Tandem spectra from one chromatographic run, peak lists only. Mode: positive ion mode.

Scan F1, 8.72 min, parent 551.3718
117.092  42, 186.123  71, 236.278  26, 247.828  27, 282.315  28, 298.348  91,
299.346  30, 337.106  40, 380.166  24, 389.251  45, 496.162  28, 496.339  25,
530.824  25, 551.373  999

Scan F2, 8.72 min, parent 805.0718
81.032  365, 117.091  999, 175.135  841, 186.124  437, 215.146  996, 226.953  388,
233.175  526, 244.167  799, 273.186  437, 331.229  417, 563.387  371, 679.458  388,
737.496  345, 772.034  411

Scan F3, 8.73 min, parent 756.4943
87.045  44, 99.080  14, 200.121  16, 200.956  12, 203.127  12, 226.950  14,
337.108  57, 710.987  13, 733.490  34, 733.992  32, 734.500  17, 754.016  132,
754.521  85, 756.495  999

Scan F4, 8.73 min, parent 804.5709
81.032  370, 99.081  654, 117.092  999, 175.133  896, 215.145  825, 226.951  762,
244.168  486, 273.186  514, 302.212  576, 360.247  417, 389.256  679, 563.375  495,
621.422  433, 679.460  548

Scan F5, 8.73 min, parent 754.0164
87.044  819, 226.945  136, 337.101  379, 338.104  237, 704.997  156, 705.478  140,
710.491  110, 733.490  441, 733.996  658, 734.478  261, 750.520  112, 751.517  213,
752.036  110, 754.014  999

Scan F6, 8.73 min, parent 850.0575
226.952  85, 815.048  54, 815.562  999, 816.065  631, 816.562  358, 817.068  83

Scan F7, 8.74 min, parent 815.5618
117.090  7, 175.133  11, 273.190  5, 389.251  5, 447.299  8, 505.342  7,
563.377  11, 621.421  7, 795.545  6, 812.577  6, 813.085  40, 813.585  49,
815.562  999

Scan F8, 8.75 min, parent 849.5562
184.889  41, 226.951  85, 814.569  69, 815.067  70, 815.562  999, 815.765  45,
816.062  707, 816.565  277, 817.066  104, 817.570  56

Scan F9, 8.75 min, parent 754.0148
81.033  221, 87.043  500, 200.118  308, 203.127  233, 226.947  263, 337.107  999,
338.121  191, 704.469  180, 704.970  284, 733.491  490, 733.987  508, 750.483  188,
751.537  180, 754.021  622

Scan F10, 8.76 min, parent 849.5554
226.951  47, 806.541  43, 815.059  57, 815.565  999, 816.065  732, 816.566  433,
817.070  135

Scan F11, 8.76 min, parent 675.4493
87.043  58, 200.952  57, 336.730  52, 336.920  53, 337.103  180, 362.933  52,
365.138  472, 366.139  64, 439.896  54, 563.335  60, 672.971  69, 673.467  63,
673.525  55, 675.448  999

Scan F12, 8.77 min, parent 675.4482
90.977  52, 206.148  48, 226.954  81, 264.178  44, 337.103  212, 338.110  99,
346.779  74, 365.136  237, 366.144  111, 447.927  47, 652.457  46, 652.953  42,
673.475  80, 675.451  999

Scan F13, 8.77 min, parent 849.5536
226.952  83, 805.530  51, 814.552  116, 815.062  96, 815.563  999, 816.062  871,
816.568  499, 817.067  125, 846.586  49

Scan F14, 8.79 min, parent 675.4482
157.122  29, 184.882  19, 200.955  38, 226.951  32, 235.161  19, 293.204  23,
336.934  22, 337.101  128, 365.099  29, 365.135  218, 404.922  27, 672.962  84,
673.469  97, 675.448  999

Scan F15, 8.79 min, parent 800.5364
99.080  215, 117.091  231, 186.122  193, 215.145  271, 244.167  306, 273.184  269,
302.208  175, 389.254  125, 563.378  169, 679.459  198, 737.500  253, 777.530  134,
798.066  154, 800.537  999

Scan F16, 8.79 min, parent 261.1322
90.977  68, 107.047  42, 189.086  32, 203.075  41, 206.123  34, 236.980  36,
261.131  999

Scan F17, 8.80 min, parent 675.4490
157.122  33, 200.954  25, 206.138  27, 226.955  33, 337.102  115, 352.808  26,
365.134  220, 366.142  39, 652.458  30, 652.946  30, 672.506  30, 672.970  55,
673.470  78, 675.450  999

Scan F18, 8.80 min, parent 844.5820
158.962  93, 226.947  94, 343.233  98, 503.305  94, 814.567  138, 815.561  999,
816.066  789, 816.563  402, 817.072  124, 841.231  257, 841.571  206, 841.897  285,
842.113  98, 844.572  712

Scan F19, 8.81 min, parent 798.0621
117.090  608, 137.105  454, 157.123  608, 184.887  475, 320.866  447, 371.231  482,
447.287  566, 745.193  454, 777.529  999, 778.021  859, 794.536  908, 795.540  839,
796.553  538, 798.066  545

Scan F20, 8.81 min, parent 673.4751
184.887  575, 200.953  588, 235.153  313, 315.971  294, 336.931  418, 337.103  999,
365.136  457, 545.362  327, 652.451  268, 669.934  947, 670.443  810, 670.934  346,
671.470  346, 673.478  901

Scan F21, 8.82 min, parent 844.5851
117.092  79, 186.118  74, 226.957  120, 365.142  163, 366.134  156, 815.054  149,
815.564  826, 816.059  366, 816.559  258, 840.893  95, 841.223  99, 841.564  86,
842.591  79, 844.581  999

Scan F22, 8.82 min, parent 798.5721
87.047  268, 117.089  363, 226.955  307, 365.141  366, 371.236  190, 456.850  218,
592.830  265, 748.502  268, 777.542  999, 778.044  511, 778.536  413, 794.514  223,
795.544  477, 798.564  290

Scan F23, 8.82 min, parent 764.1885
158.964  113, 226.952  379, 306.224  134, 337.102  209, 626.859  119, 744.497  134,
744.849  453, 745.174  489, 745.517  334, 745.830  331, 761.854  152, 762.192  158,
762.513  262, 764.194  999

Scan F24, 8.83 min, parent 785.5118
81.032  54, 87.045  98, 203.135  30, 226.951  75, 287.682  32, 734.489  36,
762.518  65, 763.011  94, 783.033  90, 783.193  30, 783.540  128, 783.864  38,
783.984  41, 785.513  999

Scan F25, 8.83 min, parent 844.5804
90.980  37, 365.131  93, 366.155  40, 814.557  39, 815.059  44, 815.555  172,
816.072  74, 840.888  55, 841.552  42, 841.905  47, 842.113  55, 842.270  39,
842.613  71, 844.582  999

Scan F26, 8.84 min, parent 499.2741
158.964  131, 184.886  144, 226.949  999, 227.952  105, 252.879  94, 261.102  79,
320.860  72, 362.922  127, 362.982  70, 388.860  87, 429.302  70, 496.562  83,
496.832  107, 499.272  492

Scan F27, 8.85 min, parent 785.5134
87.044  31, 184.892  31, 226.949  28, 229.142  29, 287.187  27, 365.136  23,
762.513  45, 763.011  36, 763.495  19, 763.841  23, 764.184  30, 783.041  131,
783.543  100, 785.517  999

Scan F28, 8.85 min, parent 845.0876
158.967  27, 226.947  52, 365.140  37, 366.147  22, 815.560  84, 816.063  73,
816.560  52, 840.913  27, 841.241  63, 841.591  26, 842.104  38, 842.612  42,
843.583  70, 845.085  999

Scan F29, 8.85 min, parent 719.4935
124.121  52, 158.961  48, 184.887  70, 226.953  66, 233.176  46, 252.875  49,
320.872  43, 337.106  48, 378.841  45, 447.900  45, 467.346  56, 717.470  85,
717.505  84, 719.492  999

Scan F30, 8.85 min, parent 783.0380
87.044  314, 226.947  166, 475.298  163, 733.495  234, 762.513  786, 763.022  502,
763.523  290, 764.514  191, 779.034  197, 779.504  228, 780.033  197, 780.530  188,
780.571  157, 783.032  999

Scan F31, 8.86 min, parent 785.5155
87.045  39, 99.083  13, 200.123  19, 203.125  11, 226.955  14, 258.165  19,
762.517  81, 763.012  29, 763.524  34, 764.198  18, 764.520  18, 783.039  84,
783.545  80, 785.517  999

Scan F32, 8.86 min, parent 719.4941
99.079  24, 159.141  22, 184.889  68, 226.949  54, 227.954  24, 252.876  40,
253.882  28, 264.168  23, 352.896  30, 515.902  26, 698.473  23, 698.985  31,
717.523  89, 719.495  999

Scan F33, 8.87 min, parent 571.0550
81.029  57, 184.889  108, 187.982  49, 200.953  38, 215.146  50, 216.924  33,
226.947  40, 257.938  33, 261.108  40, 273.172  52, 568.881  59, 569.350  38,
569.465  36, 571.054  999

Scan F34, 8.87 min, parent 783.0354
87.045  575, 117.093  193, 184.886  163, 226.951  253, 229.143  176, 733.490  184,
762.517  615, 763.017  607, 763.515  380, 763.847  204, 764.190  171, 779.514  257,
781.528  184, 783.039  999

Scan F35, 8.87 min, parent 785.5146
81.030  14, 87.043  43, 200.117  11, 203.128  15, 226.951  14, 733.493  19,
733.995  11, 762.515  34, 763.008  28, 763.520  18, 763.847  14, 783.042  93,
783.540  103, 785.515  999

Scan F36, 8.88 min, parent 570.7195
90.978  27, 117.091  37, 158.964  22, 184.891  23, 216.921  19, 226.952  27,
271.154  19, 273.189  22, 336.927  34, 337.096  17, 565.831  19, 567.877  24,
568.440  18, 570.719  999

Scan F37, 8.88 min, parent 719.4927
87.042  25, 157.123  54, 158.954  45, 184.074  26, 197.091  24, 226.949  45,
252.877  48, 402.855  28, 650.881  25, 651.046  25, 716.973  31, 717.010  64,
717.513  74, 719.493  999

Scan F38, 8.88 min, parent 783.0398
87.044  323, 226.950  167, 258.160  205, 320.869  139, 733.495  246, 762.514  671,
763.012  625, 763.532  253, 763.806  163, 763.849  143, 764.519  198, 779.507  187,
780.528  139, 783.032  999

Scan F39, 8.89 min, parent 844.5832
175.134  9, 273.183  6, 302.209  9, 447.297  7, 505.336  7, 563.373  9,
834.101  8, 840.889  8, 841.233  12, 841.572  7, 841.911  9, 842.107  52,
842.608  45, 844.584  999

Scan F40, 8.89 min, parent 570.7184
184.895  13, 226.951  14, 228.812  13, 233.175  16, 233.913  13, 337.108  14,
389.250  13, 505.353  12, 516.667  13, 545.809  13, 566.510  13, 568.276  14,
568.580  15, 570.716  999

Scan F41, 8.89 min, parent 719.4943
99.080  24, 157.116  27, 184.887  25, 226.952  24, 227.956  23, 357.190  18,
532.706  18, 708.466  19, 709.529  19, 717.024  48, 717.471  32, 717.524  40,
717.975  29, 719.491  999

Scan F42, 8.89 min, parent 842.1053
175.129  138, 226.950  217, 273.189  212, 389.251  209, 445.269  126, 447.295  125,
505.333  292, 563.380  267, 621.423  166, 679.466  179, 737.494  141, 737.523  174,
795.545  152, 842.113  999

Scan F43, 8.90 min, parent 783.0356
87.044  132, 158.964  122, 733.506  198, 740.014  115, 762.516  488, 763.016  311,
763.514  328, 763.851  200, 764.025  163, 764.201  134, 764.854  182, 779.523  292,
780.530  202, 783.039  999

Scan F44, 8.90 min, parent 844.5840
117.090  6, 186.124  8, 226.950  6, 273.190  6, 331.216  6, 389.248  6,
447.290  8, 563.380  8, 621.422  9, 679.455  6, 841.237  9, 842.107  43,
842.609  49, 844.584  999

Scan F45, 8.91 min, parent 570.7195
81.029  16, 117.089  12, 184.887  10, 200.954  14, 215.148  10, 244.164  13,
247.821  19, 267.191  11, 272.189  10, 371.231  10, 409.273  10, 505.325  13,
563.377  10, 570.720  999

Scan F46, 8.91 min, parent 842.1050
175.130  220, 186.125  117, 226.950  325, 273.191  140, 389.257  136, 447.291  240,
448.302  106, 506.332  147, 563.384  219, 621.426  241, 679.461  254, 737.502  131,
834.097  155, 842.110  999

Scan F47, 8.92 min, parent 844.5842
117.091  13, 175.133  6, 389.254  7, 447.296  5, 505.336  9, 563.380  6,
621.419  8, 679.462  6, 737.503  7, 841.215  5, 841.589  9, 842.109  46,
842.611  52, 844.585  999

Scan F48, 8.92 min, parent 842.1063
158.965  150, 226.950  251, 291.216  138, 331.217  133, 387.237  140, 389.251  321,
505.341  198, 506.342  164, 563.382  275, 621.419  477, 679.465  310, 737.502  254,
795.549  232, 842.107  999

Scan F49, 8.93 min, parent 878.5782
843.574  66, 843.606  63, 844.077  53, 844.584  999, 845.086  869, 845.586  490,
846.088  211, 878.581  70

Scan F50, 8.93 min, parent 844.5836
117.089  6, 389.252  6, 447.294  6, 563.379  6, 621.416  8, 679.453  7,
737.500  5, 842.107  51, 842.608  39, 844.584  999

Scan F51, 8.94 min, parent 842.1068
117.091  133, 331.211  141, 389.260  116, 447.296  250, 505.335  277, 561.358  120,
563.377  208, 564.380  131, 621.415  243, 677.448  130, 679.461  256, 737.501  170,
796.545  123, 842.104  999

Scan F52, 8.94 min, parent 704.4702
157.126  31, 158.966  62, 226.949  145, 337.101  26, 362.929  51, 365.135  108,
427.259  27, 430.913  53, 566.895  28, 681.472  36, 701.981  70, 702.020  66,
702.494  92, 704.473  999

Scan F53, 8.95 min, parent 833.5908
99.080  200, 115.076  216, 117.091  393, 175.134  347, 244.166  295, 273.189  236,
302.210  320, 447.294  426, 563.373  224, 621.415  236, 829.562  660, 830.066  999,
830.573  402, 831.064  269

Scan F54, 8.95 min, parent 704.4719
90.979  45, 158.964  54, 226.952  103, 362.928  45, 365.137  158, 366.139  30,
554.788  30, 652.937  30, 681.952  30, 682.500  32, 701.461  30, 701.990  51,
702.504  56, 704.471  999

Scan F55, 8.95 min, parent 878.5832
226.953  48, 843.572  54, 844.080  84, 844.488  52, 844.585  999, 845.086  802,
845.589  434, 846.091  174

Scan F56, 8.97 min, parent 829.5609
101.096  102, 117.091  217, 215.148  129, 273.187  111, 447.299  117, 563.379  167,
621.424  157, 679.461  107, 737.503  127, 795.539  92, 806.563  159, 807.065  76,
827.083  83, 829.562  999

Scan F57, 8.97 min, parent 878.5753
226.955  55, 843.587  77, 844.084  61, 844.587  999, 845.089  829, 845.590  511,
846.088  180, 846.614  53, 874.616  52

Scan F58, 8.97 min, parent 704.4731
158.963  55, 184.069  40, 226.953  376, 362.923  51, 365.135  161, 366.138  65,
404.909  37, 430.915  134, 498.907  54, 681.991  53, 701.999  161, 702.432  55,
702.489  102, 704.472  999

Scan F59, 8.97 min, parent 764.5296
216.915  39, 226.946  71, 403.275  43, 429.278  46, 430.912  50, 467.318  48,
728.474  100, 745.181  103, 761.860  48, 762.198  82, 762.503  117, 762.854  56,
762.882  67, 764.526  999

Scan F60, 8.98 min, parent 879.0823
226.951  74, 843.575  97, 844.074  93, 844.585  999, 845.088  897, 845.586  406,
846.086  135

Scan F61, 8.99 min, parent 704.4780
99.080  86, 157.123  87, 158.961  69, 226.952  410, 252.880  74, 352.804  65,
365.134  389, 430.914  161, 681.966  71, 700.465  87, 701.480  67, 701.994  102,
702.503  83, 704.473  999

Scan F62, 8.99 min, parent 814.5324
87.044  42, 184.888  16, 226.952  34, 229.140  16, 287.184  14, 457.282  14,
762.506  18, 764.858  18, 791.543  68, 792.038  66, 792.543  15, 812.060  115,
812.558  117, 814.537  999

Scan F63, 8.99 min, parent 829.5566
117.090  72, 186.121  44, 215.147  53, 226.951  47, 273.192  43, 389.251  52,
679.457  67, 737.496  48, 795.547  51, 806.562  132, 807.061  78, 827.078  109,
827.599  57, 829.559  999

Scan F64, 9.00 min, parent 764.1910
99.077  36, 117.092  40, 184.889  91, 216.922  40, 226.952  90, 325.215  35,
430.908  50, 727.471  42, 727.987  42, 744.893  38, 761.694  38, 762.194  57,
762.528  77, 764.192  999

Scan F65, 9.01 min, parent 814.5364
87.045  31, 203.128  11, 226.942  11, 287.189  13, 587.548  10, 763.525  11,
791.535  54, 792.040  20, 792.528  27, 793.028  14, 811.998  13, 812.062  112,
812.558  100, 814.538  999

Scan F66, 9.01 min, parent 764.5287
90.978  86, 101.061  52, 186.123  43, 216.924  43, 226.955  108, 252.874  45,
331.220  54, 380.242  43, 761.868  51, 762.062  41, 762.198  83, 762.521  73,
762.884  52, 764.527  999

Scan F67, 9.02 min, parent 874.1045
226.953  172, 533.259  197, 592.273  61, 593.230  73, 593.277  218, 594.279  70,
843.563  100, 844.587  462, 845.077  174, 845.586  185, 871.126  110, 871.564  224,
872.585  357, 874.107  999

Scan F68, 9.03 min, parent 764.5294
99.081  27, 101.072  40, 158.963  34, 226.953  73, 325.216  28, 362.927  32,
363.911  29, 438.285  30, 496.325  34, 727.480  32, 761.852  58, 762.528  95,
762.873  66, 764.528  999

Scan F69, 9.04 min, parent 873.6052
226.953  62, 362.921  26, 533.256  30, 534.255  18, 592.263  26, 593.273  78,
594.281  51, 844.583  137, 845.082  98, 845.590  28, 871.072  23, 871.121  64,
871.582  160, 873.604  999

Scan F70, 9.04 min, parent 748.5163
99.082  34, 117.091  42, 206.141  52, 226.948  61, 352.803  35, 678.608  62,
744.833  269, 745.182  296, 745.524  205, 745.856  88, 746.039  67, 746.178  56,
746.541  115, 748.516  999

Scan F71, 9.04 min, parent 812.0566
87.043  605, 150.131  164, 184.892  150, 200.951  193, 226.951  190, 573.368  152,
762.517  338, 763.013  195, 768.530  181, 791.536  999, 792.036  708, 792.545  305,
793.032  202, 812.060  983

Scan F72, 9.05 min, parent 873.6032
226.954  25, 430.916  15, 533.251  19, 592.274  12, 593.276  29, 594.275  18,
621.421  17, 844.582  29, 845.091  33, 870.616  15, 871.131  42, 871.571  88,
871.620  75, 873.603  999

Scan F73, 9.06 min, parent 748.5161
200.947  35, 226.951  74, 678.615  46, 679.622  48, 727.490  40, 744.848  108,
745.176  157, 745.512  131, 745.598  36, 745.850  103, 746.050  50, 746.175  46,
746.582  45, 748.514  999

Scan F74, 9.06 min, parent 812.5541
87.045  571, 226.950  268, 229.138  118, 297.198  126, 733.499  132, 733.980  110,
762.512  404, 762.996  126, 791.527  952, 792.036  889, 792.558  203, 808.527  132,
809.564  130, 812.563  999

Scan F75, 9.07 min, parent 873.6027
226.951  18, 505.342  8, 533.258  12, 534.260  13, 563.372  11, 593.277  31,
594.269  9, 679.450  8, 844.577  17, 845.084  8, 871.125  54, 871.570  57,
871.625  77, 873.604  999

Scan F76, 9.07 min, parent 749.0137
117.089  42, 216.925  41, 226.951  60, 583.389  33, 678.597  36, 745.174  180,
745.510  135, 745.844  34, 746.041  67, 746.192  32, 746.536  66, 747.407  34,
747.496  96, 749.017  999

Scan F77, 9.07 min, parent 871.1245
117.093  232, 158.964  174, 226.951  608, 430.920  150, 505.335  174, 533.249  235,
561.367  154, 563.388  191, 566.885  158, 593.270  439, 621.412  276, 867.571  246,
868.567  206, 871.127  999

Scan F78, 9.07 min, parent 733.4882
157.119  64, 158.965  119, 184.889  69, 216.926  45, 226.952  157, 362.923  49,
430.910  120, 690.448  46, 698.462  48, 710.933  46, 710.990  61, 731.009  76,
731.523  81, 733.492  999

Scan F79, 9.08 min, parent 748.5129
115.076  29, 158.962  39, 175.128  33, 233.180  25, 242.925  35, 678.600  36,
744.841  118, 745.178  266, 745.395  27, 745.512  185, 745.847  49, 746.027  39,
746.550  77, 748.514  999

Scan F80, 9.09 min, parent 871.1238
117.091  293, 226.953  424, 271.157  155, 389.250  162, 447.289  254, 533.250  201,
563.381  178, 592.269  188, 593.283  387, 594.271  172, 621.421  279, 679.465  202,
795.547  151, 871.124  999

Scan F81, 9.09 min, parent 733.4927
158.959  49, 226.952  299, 227.956  50, 326.798  30, 430.913  112, 498.902  41,
689.487  39, 710.486  92, 710.997  90, 712.006  43, 730.677  32, 731.007  117,
731.512  112, 733.493  999

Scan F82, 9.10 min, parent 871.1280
101.097  182, 226.950  514, 447.291  312, 505.343  281, 533.252  368, 563.370  242,
592.266  218, 593.279  681, 621.415  290, 679.463  258, 737.499  292, 795.545  272,
853.596  225, 871.134  999

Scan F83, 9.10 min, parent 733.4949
90.978  48, 158.965  62, 162.996  41, 168.085  32, 226.949  144, 252.882  34,
253.877  30, 295.185  30, 418.799  41, 430.908  81, 653.795  32, 731.015  115,
731.517  93, 733.492  999

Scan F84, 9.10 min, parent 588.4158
81.032  385, 117.092  999, 184.885  385, 186.128  429, 215.148  518, 226.950  703,
267.178  400, 302.213  414, 445.280  400, 488.320  400, 503.321  511, 505.338  910,
561.358  577, 563.378  829

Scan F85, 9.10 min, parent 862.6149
117.093  439, 175.133  367, 215.148  367, 226.952  558, 244.165  446, 273.188  364,
331.231  294, 352.900  269, 795.550  315, 858.581  784, 859.085  999, 859.571  318,
859.600  360, 860.093  285

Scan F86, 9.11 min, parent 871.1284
273.185  117, 302.211  103, 389.257  118, 447.290  190, 505.336  134, 563.383  114,
621.416  120, 622.417  99, 679.459  178, 737.510  178, 738.504  98, 795.552  133,
853.584  97, 871.130  999

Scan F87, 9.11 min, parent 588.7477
101.098  999, 117.090  982, 186.125  760, 215.143  879, 216.919  777, 226.950  700,
305.866  862, 380.242  717, 389.253  845, 409.267  760, 445.275  751, 503.320  692,
505.333  973, 563.374  982

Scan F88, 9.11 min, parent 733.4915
157.118  44, 158.961  74, 226.952  114, 235.160  41, 264.182  35, 430.911  131,
681.469  37, 689.456  50, 698.452  32, 710.492  64, 729.521  40, 731.013  75,
731.516  62, 733.491  999

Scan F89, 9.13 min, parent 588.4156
81.029  999, 99.082  530, 117.093  824, 186.123  752, 226.951  885, 233.174  548,
244.163  524, 247.831  867, 305.870  668, 438.286  530, 438.795  566, 496.328  735,
505.330  782, 563.374  668

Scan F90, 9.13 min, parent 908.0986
226.953  65, 872.593  84, 873.099  86, 873.605  999, 874.105  865, 874.614  406,
875.107  212, 875.624  74

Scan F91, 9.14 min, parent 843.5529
87.045  63, 200.953  23, 226.950  34, 793.034  22, 820.549  106, 821.056  103,
821.563  30, 840.883  25, 840.914  24, 841.072  99, 841.223  54, 841.579  182,
841.902  51, 843.557  999

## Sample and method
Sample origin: Homo sapiens
Mass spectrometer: maXis
Preparation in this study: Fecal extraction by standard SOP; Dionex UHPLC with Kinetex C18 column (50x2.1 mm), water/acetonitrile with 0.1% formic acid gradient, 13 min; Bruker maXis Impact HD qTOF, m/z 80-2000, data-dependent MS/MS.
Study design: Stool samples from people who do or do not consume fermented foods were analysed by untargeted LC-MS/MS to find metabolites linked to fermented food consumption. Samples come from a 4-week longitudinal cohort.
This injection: material: feces
Title: Danone fermentation study
